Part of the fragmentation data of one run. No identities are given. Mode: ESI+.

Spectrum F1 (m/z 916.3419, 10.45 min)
{{916.337, 100%}, {611.877, 73%}, {612.884, 69%}, {613.890, 44%}, {610.872, 14%}, {614.893, 7%}}

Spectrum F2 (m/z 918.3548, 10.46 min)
{{613.889, 100%}, {918.349, 87%}, {614.897, 34%}, {612.883, 34%}, {615.891, 10%}, {611.913, 6%}, {915.421, 4%}, {615.517, 4%}}

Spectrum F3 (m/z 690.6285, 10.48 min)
{{370.356, 100%}, {371.359, 64%}, {369.351, 48%}}

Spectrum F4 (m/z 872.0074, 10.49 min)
{{599.501, 100%}, {575.508, 98%}, {598.502, 77%}, {574.488, 70%}, {855.735, 67%}, {369.351, 42%}, {576.491, 42%}, {577.531, 26%}, {573.472, 23%}, {551.493, 20%}, {836.713, 19%}, {601.526, 16%}, {577.505, 16%}, {784.586, 12%}, {600.500, 11%}, {247.249, 10%}, {313.262, 8%}, {264.269, 7%}, {263.228, 7%}, {855.760, 6%}, {574.458, 5%}}

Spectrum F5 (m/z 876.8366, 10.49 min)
{{577.511, 100%}, {603.526, 99%}, {602.523, 93%}, {576.508, 87%}, {579.525, 82%}, {578.522, 80%}, {859.768, 39%}, {575.504, 37%}, {601.520, 33%}, {605.542, 9%}, {604.539, 7%}, {841.757, 7%}, {873.994, 6%}, {263.237, 4%}, {264.241, 4%}}

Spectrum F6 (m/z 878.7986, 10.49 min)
{{878.799, 100%}, {578.511, 16%}, {579.520, 15%}, {604.528, 13%}, {580.529, 10%}, {577.509, 9%}, {603.526, 9%}, {605.531, 9%}, {581.531, 6%}, {576.506, 4%}, {861.772, 4%}, {602.521, 3%}, {606.548, 1%}, {575.501, 1%}}

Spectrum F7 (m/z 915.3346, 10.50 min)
{{915.333, 100%}, {611.879, 63%}, {610.872, 62%}, {612.885, 50%}, {613.892, 26%}, {609.868, 11%}, {614.895, 4%}}

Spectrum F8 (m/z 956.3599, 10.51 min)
{{956.358, 100%}, {59.062, 4%}}

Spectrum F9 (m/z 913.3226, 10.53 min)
{{913.322, 100%}, {609.867, 26%}, {610.873, 22%}, {608.861, 22%}, {611.880, 15%}, {612.886, 10%}, {613.890, 4%}, {607.855, 2%}, {592.540, 2%}, {591.535, 2%}, {895.868, 1%}}

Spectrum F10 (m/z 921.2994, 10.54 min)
{{921.308, 100%}, {615.898, 11%}, {616.901, 10%}, {614.893, 6%}, {613.891, 2%}}

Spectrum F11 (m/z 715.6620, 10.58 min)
{{370.355, 100%}, {369.351, 88%}, {698.591, 5%}}

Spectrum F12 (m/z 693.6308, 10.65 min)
{{371.358, 100%}, {370.355, 89%}, {693.627, 57%}, {372.361, 42%}, {369.351, 28%}}

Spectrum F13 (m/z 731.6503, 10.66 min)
{{731.644, 100%}, {59.063, 16%}, {384.382, 5%}, {385.382, 4%}, {371.360, 3%}, {672.108, 3%}, {184.069, 2%}, {410.378, 2%}, {184.063, 1%}}

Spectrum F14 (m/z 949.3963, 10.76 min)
{{949.405, 100%}, {644.941, 26%}, {645.948, 13%}, {612.885, 12%}, {613.891, 7%}, {301.142, 4%}, {643.938, 2%}}

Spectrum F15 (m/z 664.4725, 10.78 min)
{{369.351, 100%}, {629.536, 24%}, {647.548, 20%}, {608.397, 11%}, {496.269, 10%}, {647.671, 8%}, {551.341, 7%}, {552.326, 4%}}

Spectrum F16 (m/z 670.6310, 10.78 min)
{{371.358, 100%}, {670.633, 91%}, {372.363, 74%}, {370.354, 48%}, {373.365, 25%}, {369.351, 11%}}

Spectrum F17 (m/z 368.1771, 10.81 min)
{{88.113, 100%}, {89.115, 45%}, {90.118, 7%}, {323.312, 5%}}

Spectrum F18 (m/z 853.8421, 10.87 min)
{{580.540, 100%}, {552.507, 55%}, {579.536, 37%}, {551.505, 30%}, {566.526, 5%}}

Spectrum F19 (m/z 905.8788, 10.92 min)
{{604.538, 100%}, {606.554, 69%}, {603.535, 57%}, {608.570, 56%}, {632.570, 46%}, {605.551, 37%}, {607.566, 29%}, {576.509, 28%}, {631.568, 20%}, {578.523, 18%}, {575.504, 17%}, {577.516, 11%}, {888.805, 7%}}

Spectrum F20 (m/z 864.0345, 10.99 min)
{{564.540, 100%}, {566.555, 56%}, {563.538, 51%}, {565.557, 29%}, {590.557, 24%}, {846.796, 19%}, {604.538, 18%}, {562.526, 18%}, {561.521, 10%}, {589.557, 9%}, {603.539, 8%}, {592.570, 6%}, {576.505, 5%}}

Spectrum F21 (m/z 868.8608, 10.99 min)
{{581.540, 100%}, {580.537, 94%}, {579.533, 33%}}

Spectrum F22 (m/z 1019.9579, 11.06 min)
{{1019.951, 100%}, {369.351, 34%}, {937.821, 9%}, {737.695, 4%}, {731.670, 1%}}

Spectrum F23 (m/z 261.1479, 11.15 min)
{{98.977, 100%}, {140.002, 60%}, {244.130, 60%}, {158.995, 39%}, {226.144, 31%}, {118.975, 22%}, {201.068, 22%}, {100.971, 20%}, {142.034, 18%}, {157.028, 13%}, {242.971, 12%}, {135.119, 6%}, {95.082, 5%}, {89.118, 5%}}

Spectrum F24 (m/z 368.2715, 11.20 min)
{{88.112, 100%}, {368.269, 46%}, {89.115, 43%}, {90.118, 7%}, {199.968, 4%}}

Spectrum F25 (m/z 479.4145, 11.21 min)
{{88.113, 100%}, {89.116, 23%}}

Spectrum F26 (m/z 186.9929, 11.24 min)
{{104.992, 100%}, {186.993, 61%}, {169.963, 19%}, {127.955, 14%}, {169.085, 10%}, {123.081, 9%}, {169.971, 8%}, {145.093, 8%}, {113.969, 5%}, {145.962, 5%}, {54.937, 4%}, {152.109, 4%}}

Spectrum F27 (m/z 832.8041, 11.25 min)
{{832.806, 100%}, {535.541, 38%}, {559.544, 33%}, {561.561, 11%}, {533.522, 8%}, {773.515, 7%}, {649.496, 3%}, {184.071, 2%}, {368.246, 2%}}

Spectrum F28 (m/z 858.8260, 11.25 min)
{{858.819, 100%}, {561.556, 29%}, {559.542, 21%}, {841.783, 5%}, {563.575, 4%}, {798.604, 3%}, {370.352, 2%}, {587.604, 2%}, {585.573, 2%}, {763.499, 1%}, {545.507, 1%}}

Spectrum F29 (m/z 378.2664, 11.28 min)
{{378.267, 100%}, {100.111, 80%}, {297.012, 14%}, {261.047, 14%}, {149.023, 11%}, {279.091, 10%}, {83.089, 8%}, {55.062, 7%}, {295.034, 6%}, {100.135, 6%}, {218.062, 5%}, {205.088, 5%}, {343.226, 4%}, {300.879, 4%}, {300.909, 4%}, {262.043, 4%}, {255.972, 4%}}

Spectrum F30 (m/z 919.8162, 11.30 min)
{{621.608, 100%}, {620.600, 72%}, {622.613, 69%}, {902.854, 51%}, {619.595, 40%}, {591.564, 23%}, {618.588, 18%}, {592.578, 16%}, {614.898, 15%}, {632.550, 15%}, {590.555, 13%}, {645.603, 12%}, {603.518, 11%}, {646.615, 9%}, {617.578, 9%}, {859.576, 7%}, {602.519, 7%}, {630.535, 5%}, {589.554, 4%}, {596.584, 4%}, {631.542, 4%}, {591.540, 4%}}

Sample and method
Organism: Mus musculus
Material: plasma
Time: 16 weeks of age
Strain: C57BL/6
Treatment: high-fat diet plus streptozotocin
Data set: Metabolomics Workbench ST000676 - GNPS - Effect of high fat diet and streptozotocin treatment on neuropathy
